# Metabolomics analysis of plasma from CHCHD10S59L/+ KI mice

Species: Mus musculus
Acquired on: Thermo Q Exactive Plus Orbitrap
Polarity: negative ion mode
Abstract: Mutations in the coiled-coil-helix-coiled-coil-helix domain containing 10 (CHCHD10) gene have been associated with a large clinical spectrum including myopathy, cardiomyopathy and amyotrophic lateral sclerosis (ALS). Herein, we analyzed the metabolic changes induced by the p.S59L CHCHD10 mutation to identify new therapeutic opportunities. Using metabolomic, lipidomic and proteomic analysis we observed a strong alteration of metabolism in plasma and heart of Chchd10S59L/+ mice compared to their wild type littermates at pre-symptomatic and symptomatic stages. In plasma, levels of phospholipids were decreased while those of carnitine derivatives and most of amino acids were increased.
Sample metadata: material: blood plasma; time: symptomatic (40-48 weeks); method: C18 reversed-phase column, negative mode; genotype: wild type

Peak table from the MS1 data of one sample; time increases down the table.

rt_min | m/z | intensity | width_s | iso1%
1.24 | 125.000 | 8.2e5 | 4 | -
1.24 | 144.922 | 6.3e5 | 8 | -
1.24 | 103.002 | 4.4e5 | 6 | -
1.24 | 227.973 | 3.6e5 | 6 | -
1.24 | 600.063 | 3.3e5 | 6 | -
1.24 | 233.972 | 2.4e5 | 5 | -
1.24 | 246.882 | 2.4e5 | 5 | -
1.24 | 114.933 | 1.2e6 | 25 | -
1.24 | 259.872 | 5.1e5 | 6 | -
1.24 | 251.863 | 4.2e5 | 4 | -
1.25 | 117.918 | 3.0e5 | 3 | -
1.25 | 217.012 | 2.9e5 | 6 | -
1.25 | 241.974 | 2.0e5 | 3 | -
1.25 | 232.971 | 1.0e6 | 5 | -
1.25 | 244.968 | 3.7e5 | 2 | -
1.25 | 171.946 | 3.6e5 | 5 | -
1.25 | 464.943 | 3.2e5 | 2 | -
1.25 | 250.880 | 2.6e5 | 4 | -
1.25 | 325.008 | 2.6e5 | 5 | -
1.25 | 182.012 | 2.2e5 | 3 | -
1.25 | 141.912 | 2.2e5 | 6 | -
1.25 | 182.916 | 2.1e5 | 8 | -
1.25 | 234.914 | 3.9e5 | 6 | -
1.25 | 202.041 | 2.3e5 | 5 | -
1.25 | 236.971 | 2.1e5 | 6 | -
1.26 | 187.072 | 7.5e5 | 6 | -
1.26 | 242.043 | 3.0e5 | 8 | -
1.26 | 547.151 | 2.9e5 | 7 | -
1.26 | 87.924 | 2.7e5 | 5 | -
1.26 | 233.915 | 2.1e5 | 2 | -
1.26 | 188.092 | 7.4e5 | 4 | -
1.26 | 630.993 | 5.2e5 | 7 | -
1.26 | 314.069 | 3.0e5 | 9 | -
1.26 | 187.001 | 2.8e5 | 5 | -
1.26 | 316.098 | 2.7e5 | 4 | -
1.26 | 118.932 | 2.4e5 | 12 | -
1.26 | 153.997 | 2.3e5 | 2 | -
1.27 | 165.040 | 3.1e5 | 16 | -
1.27 | 89.001 | 9.8e5 | 5 | -
1.27 | 314.102 | 6.6e5 | 6 | -
1.27 | 300.006 | 3.6e5 | 6 | -
1.27 | 104.927 | 3.2e5 | 6 | -
1.27 | 225.915 | 3.1e5 | 5 | -
1.27 | 72.992 | 2.8e5 | 9 | -
1.27 | 307.035 | 2.7e5 | 6 | -
1.27 | 271.003 | 2.3e5 | 15 | -
1.27 | 412.991 | 2.3e5 | 4 | -
1.27 | 162.956 | 2.1e5 | 6 | -
1.27 | 155.011 | 2.0e5 | 10 | -
1.28 | 175.072 | 7.6e5 | 17 | -
1.28 | 690.001 | 6.4e5 | 16 | -
1.28 | 329.040 | 5.0e5 | 18 | -
1.28 | 333.004 | 4.7e5 | 13 | -
1.28 | 378.051 | 3.7e5 | 2 | -
1.28 | 421.068 | 2.5e5 | 3 | -
1.28 | 247.094 | 2.3e5 | 9 | -
1.28 | 453.923 | 2.3e5 | 2 | -
1.28 | 451.925 | 2.2e5 | 12 | -
1.28 | 298.734 | 2.0e5 | 6 | -
1.29 | 118.926 | 7.1e5 | 28 | -
1.29 | 279.128 | 2.7e5 | 6 | -
1.29 | 387.037 | 2.0e5 | 5 | -
1.29 | 443.921 | 1.0e6 | 18 | -
1.29 | 89.046 | 4.6e5 | 3 | -
1.29 | 687.002 | 3.8e5 | 5 | -
1.29 | 520.075 | 3.3e5 | 4 | -
1.29 | 373.009 | 2.4e5 | 14 | -
1.29 | 583.175 | 2.4e5 | 10 | -
1.29 | 173.056 | 2.3e5 | 5 | -
1.29 | 226.976 | 2.3e5 | 3 | -
1.29 | 239.760 | 2.1e5 | 3 | -
1.30 | 161.045 | 1.1e6 | 14 | -
1.30 | 532.944 | 5.4e5 | 8 | -
1.30 | 315.042 | 5.3e5 | 9 | -
1.30 | 692.006 | 2.4e5 | 5 | -
1.30 | 75.007 | 1.2e6 | 352 | -
1.30 | 353.996 | 4.4e5 | 9 | -
1.30 | 137.035 | 4.1e5 | 4 | -
1.30 | 399.996 | 2.7e5 | 3 | -
1.30 | 345.941 | 2.5e5 | 4 | -
1.30 | 146.045 | 3.2e5 | 3 | -
1.31 | 239.077 | 2.3e5 | 3 | -
1.32 | 129.018 | 5.0e5 | 6 | -
1.32 | 401.107 | 3.6e5 | 4 | -
1.32 | 444.922 | 2.6e5 | 17 | -
1.32 | 459.112 | 9.3e5 | 4 | 18
1.32 | 233.947 | 5.4e5 | 8 | -
1.32 | 168.017 | 3.6e5 | 4 | -
1.32 | 224.979 | 2.1e5 | 3 | -
1.33 | 168.024 | 1.2e6 | 4 | -
1.33 | 335.050 | 6.6e5 | 3 | -
1.33 | 99.924 | 6.2e5 | 3 | -
1.33 | 578.081 | 5.2e5 | 14 | -
1.33 | 389.015 | 2.8e5 | 12 | -
1.33 | 225.061 | 2.1e5 | 7 | -
1.34 | 389.051 | 2.3e5 | 14 | -
1.35 | 61.987 | 4.9e5 | 7 | -
1.35 | 331.995 | 3.2e5 | 22 | -
1.35 | 627.092 | 2.0e5 | 11 | -
1.36 | 89.001 | 2.5e5 | 4 | -
1.36 | 132.029 | 2.2e5 | 6 | -
1.36 | 347.003 | 1.3e6 | 23 | -
1.36 | 209.833 | 3.9e5 | 8 | -
1.36 | 157.061 | 3.7e5 | 24 | -
1.36 | 329.031 | 2.3e5 | 13 | -
1.37 | 348.999 | 4.0e5 | 20 | -
1.38 | 163.846 | 2.3e5 | 6 | -
1.38 | 273.073 | 2.0e5 | 2 | -
1.38 | 340.001 | 4.8e5 | 15 | -
1.39 | 450.894 | 2.7e5 | 6 | -
1.39 | 279.767 | 2.4e5 | 6 | -
1.39 | 283.995 | 2.2e5 | 9 | -
1.39 | 639.095 | 1.9e5 | 8 | -
1.39 | 88.011 | 2.3e5 | 6 | -
1.39 | 208.064 | 2.7e5 | 4 | -
1.39 | 277.771 | 2.6e5 | 14 | -
1.41 | 351.998 | 9.4e5 | 32 | -
1.41 | 505.093 | 2.3e5 | 5 | -
1.41 | 315.885 | 1.0e6 | 6 | -
1.41 | 99.924 | 6.2e5 | 4 | -
1.41 | 317.882 | 6.1e5 | 5 | -
1.41 | 558.004 | 2.6e5 | 5 | 21
1.41 | 647.085 | 2.5e5 | 5 | -
1.41 | 333.963 | 2.0e5 | 6 | -
1.42 | 346.056 | 6.9e5 | 7 | -
1.42 | 351.862 | 5.9e5 | 6 | 11
1.42 | 698.000 | 2.8e5 | 10 | -
1.42 | 355.856 | 2.0e5 | 5 | -
1.43 | 281.905 | 4.0e5 | 7 | -
1.43 | 353.859 | 6.4e5 | 5 | -
1.43 | 89.015 | 5.3e5 | 3 | -
1.43 | 289.937 | 1.0e6 | 7 | -
1.43 | 435.959 | 3.6e5 | 5 | -
1.43 | 88.987 | 3.6e5 | 22 | -
1.43 | 112.011 | 2.7e5 | 5 | -
1.44 | 645.089 | 3.8e5 | 6 | -
1.44 | 447.959 | 2.1e5 | 4 | -
1.44 | 354.000 | 5.5e5 | 7 | -
1.44 | 161.961 | 2.0e5 | 5 | -
1.44 | 405.029 | 2.0e5 | 3 | -
1.45 | 173.008 | 5.4e5 | 6 | 11
1.45 | 235.918 | 2.9e5 | 7 | -
1.45 | 357.996 | 2.5e5 | 7 | -
1.45 | 248.978 | 2.0e5 | 7 | -
1.45 | 290.946 | 7.8e5 | 5 | -
1.45 | 345.964 | 6.4e5 | 4 | 15
1.45 | 478.017 | 4.8e5 | 6 | 21
1.45 | 85.028 | 2.1e5 | 3 | -
1.45 | 137.891 | 2.0e5 | 3 | -
1.46 | 184.954 | 1.2e6 | 5 | -
1.46 | 135.894 | 6.8e5 | 3 | -
1.46 | 132.899 | 2.7e5 | 3 | -
1.46 | 248.054 | 2.6e5 | 5 | -
1.46 | 369.015 | 2.0e5 | 3 | -
1.46 | 425.006 | 6.7e5 | 3 | -
1.46 | 99.924 | 6.5e5 | 5 | -
1.46 | 89.032 | 1.9e5 | 3 | -
1.47 | 103.919 | 7.9e5 | 15 | -
1.47 | 145.036 | 4.6e5 | 4 | -
1.47 | 324.990 | 3.8e5 | 4 | -
1.48 | 351.057 | 2.8e5 | 7 | -
1.50 | 191.842 | 3.0e5 | 6 | -
1.50 | 168.013 | 2.1e5 | 10 | -
1.50 | 174.828 | 4.3e5 | 5 | -
1.51 | 172.829 | 9.2e5 | 8 | -
1.51 | 460.923 | 8.1e5 | 5 | 20
1.51 | 193.839 | 3.4e5 | 6 | -
1.51 | 227.894 | 3.0e5 | 17 | -
1.51 | 297.733 | 2.6e5 | 3 | -
1.51 | 87.044 | 2.1e5 | 4 | -
1.51 | 116.034 | 3.9e5 | 5 | -
1.51 | 215.868 | 3.5e5 | 19 | -
1.51 | 295.736 | 2.0e5 | 3 | -
1.52 | 381.006 | 3.1e5 | 6 | -
1.53 | 310.097 | 4.7e5 | 5 | -
1.54 | 351.016 | 2.5e5 | 9 | -
1.55 | 354.013 | 3.7e5 | 8 | -
1.55 | 352.014 | 2.8e5 | 7 | -
1.55 | 174.828 | 2.7e5 | 3 | -
1.55 | 228.846 | 2.4e5 | 4 | -
1.55 | 264.981 | 2.1e5 | 4 | -
1.55 | 176.874 | 2.1e5 | 5 | -
1.56 | 205.839 | 1.2e6 | 9 | -
1.56 | 101.023 | 1.2e6 | 13 | -
1.56 | 114.933 | 8.5e5 | 3 | -
1.56 | 99.924 | 5.7e5 | 5 | -
1.56 | 319.036 | 4.0e5 | 3 | -
1.56 | 157.900 | 3.6e5 | 3 | -
1.56 | 375.026 | 3.0e5 | 4 | 16
1.56 | 254.952 | 2.4e5 | 3 | -
1.56 | 163.846 | 2.4e5 | 9 | -
1.56 | 309.008 | 2.0e5 | 3 | -
1.56 | 141.912 | 2.0e5 | 2 | -
1.56 | 290.929 | 4.2e5 | 3 | -
1.56 | 292.926 | 3.6e5 | 3 | -
1.56 | 288.121 | 2.2e5 | 5 | -
1.57 | 130.086 | 9.2e5 | 3 | 7
1.57 | 275.010 | 6.5e5 | 5 | -
1.57 | 360.099 | 2.9e5 | 2 | -
1.57 | 370.008 | 1.1e6 | 21 | 13
